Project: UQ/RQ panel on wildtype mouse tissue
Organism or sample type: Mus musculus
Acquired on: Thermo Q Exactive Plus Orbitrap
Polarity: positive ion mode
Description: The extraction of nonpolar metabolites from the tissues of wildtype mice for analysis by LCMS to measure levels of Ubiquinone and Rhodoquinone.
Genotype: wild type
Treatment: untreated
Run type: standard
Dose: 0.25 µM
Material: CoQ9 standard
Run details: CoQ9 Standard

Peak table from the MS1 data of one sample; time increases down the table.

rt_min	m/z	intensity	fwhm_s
9.72	657.692	2.6e4	2
9.72	834.591	2.2e4	2
9.72	613.722	2.2e4	2
9.72	649.671	2.2e4	2
9.72	636.768	2.1e4	2
9.72	647.671	1.9e4	1
9.72	859.672	1.7e4	1
9.72	857.652	1.6e4	2
9.72	870.746	2.8e4	1
9.72	801.592	2.2e4	2
9.72	821.614	2.1e4	7
9.72	792.595	1.9e4	4
9.72	823.651	1.9e4	1
9.72	863.649	1.9e4	1
9.72	621.425	1.8e4	2
9.72	687.723	1.7e4	2
9.72	635.768	1.7e4	1
9.72	717.683	1.6e4	2
9.72	660.695	1.6e4	2
9.73	633.774	3.1e4	1
9.73	621.746	2.9e4	2
9.73	677.686	2.0e4	2
9.73	604.786	1.9e4	1
9.73	657.987	1.9e4	2
9.73	662.712	1.8e4	2
9.73	759.589	1.8e4	1
9.73	612.715	1.7e4	2
9.73	848.625	1.6e4	2
9.73	662.725	1.9e4	2
9.73	612.726	1.8e4	1
9.73	692.723	1.6e4	2
9.73	623.744	3.1e4	2
9.73	615.105	2.0e4	2
9.73	602.781	1.9e4	2
9.73	915.705	1.9e4	1
9.73	706.706	1.6e4	2
9.74	603.777	1.7e4	2
9.74	883.681	2.1e4	1
9.74	808.582	1.8e4	5
9.74	665.468	1.6e4	1
9.74	812.638	3.4e4	1
9.74	617.788	1.8e4	2
9.75	602.523	2.1e4	5
9.75	762.598	2.7e4	7
9.75	935.716	1.6e4	1
9.76	944.483	3.9e4	5
9.76	782.558	1.7e4	2
9.76	784.581	2.3e4	4
9.76	759.572	2.2e4	7
9.77	945.485	2.7e4	5
9.77	784.591	2.2e4	5
9.77	782.570	1.8e4	5
9.77	837.544	3.3e4	7
9.77	605.549	2.8e4	11
9.79	761.587	3.9e4	10
9.79	943.489	2.5e4	9
9.79	813.532	2.3e4	7
9.80	838.542	1.6e4	3
9.85	889.577	1.7e4	14
9.86	942.488	2.2e4	9
9.93	812.548	3.0e4	3
10.00	812.547	2.6e4	3
10.00	911.558	2.1e4	6
10.02	812.523	2.0e4	1
10.02	931.528	2.1e4	3
10.14	812.547	2.5e4	8
10.18	812.523	2.5e4	2
10.25	812.547	2.6e4	2
10.30	685.390	3.6e4	2
10.30	625.393	2.9e4	2
10.30	729.420	2.7e4	2
10.30	669.421	1.9e4	2
10.30	773.445	1.9e4	1
10.30	701.409	3.4e4	2
10.35	812.547	2.8e4	4
10.41	812.521	2.4e4	3
10.43	787.594	3.0e4	40
10.43	625.393	2.1e4	2
10.43	702.415	1.9e4	2
10.58	812.547	2.6e4	8
10.60	685.389	1.9e4	5
10.61	702.412	2.0e4	3
10.69	701.410	3.7e4	3
10.70	685.390	1.9e4	3
10.70	729.419	1.6e4	3
10.71	812.546	2.7e4	6
10.80	729.419	3.5e4	2
10.80	625.393	3.3e4	2
10.80	709.515	3.0e4	1
10.80	669.420	2.8e4	2
10.80	773.445	2.2e4	2
10.80	713.445	1.9e4	1
10.80	829.726	1.8e4	1
10.85	812.521	2.1e4	1
10.86	812.545	1.9e4	7
10.94	944.483	2.0e4	10
10.94	812.522	1.9e4	1
10.97	729.419	2.2e4	2
10.97	625.394	1.6e4	2
10.98	685.390	2.8e4	2
10.98	787.610	2.3e4	1
10.98	773.444	1.8e4	1
11.00	787.594	2.4e4	4
11.00	812.546	1.7e4	1
11.03	680.482	2.8e4	4
11.07	641.367	3.0e4	5
11.07	685.390	2.5e4	4
11.07	787.611	2.3e4	2
11.08	812.546	2.3e4	11
11.08	787.594	2.4e4	2
11.12	812.521	2.0e4	2
11.17	812.521	2.0e4	1
11.21	709.513	3.4e4	1
11.21	669.419	2.0e4	3
11.21	773.445	2.0e4	4
11.22	812.520	2.1e4	2
11.23	729.419	2.8e4	3
11.23	787.594	2.3e4	8
11.23	812.545	2.1e4	4
11.24	812.521	2.4e4	2
11.24	702.414	2.0e4	4
11.30	812.545	2.1e4	2
11.34	709.514	2.9e4	2
11.35	773.443	1.8e4	4
11.35	625.393	2.3e4	3
11.36	729.419	2.7e4	4
11.40	812.546	2.2e4	5
11.41	787.593	2.3e4	3
11.45	601.524	3.7e4	4
11.45	817.472	3.5e4	1
11.45	757.470	3.2e4	1
11.45	855.745	2.2e4	1
11.45	857.763	2.1e4	1
11.45	655.383	2.0e4	1
11.45	605.409	1.8e4	2
11.45	611.357	1.6e4	1
11.45	699.406	1.6e4	1
11.45	801.493	1.6e4	1
11.45	812.520	2.6e4	2
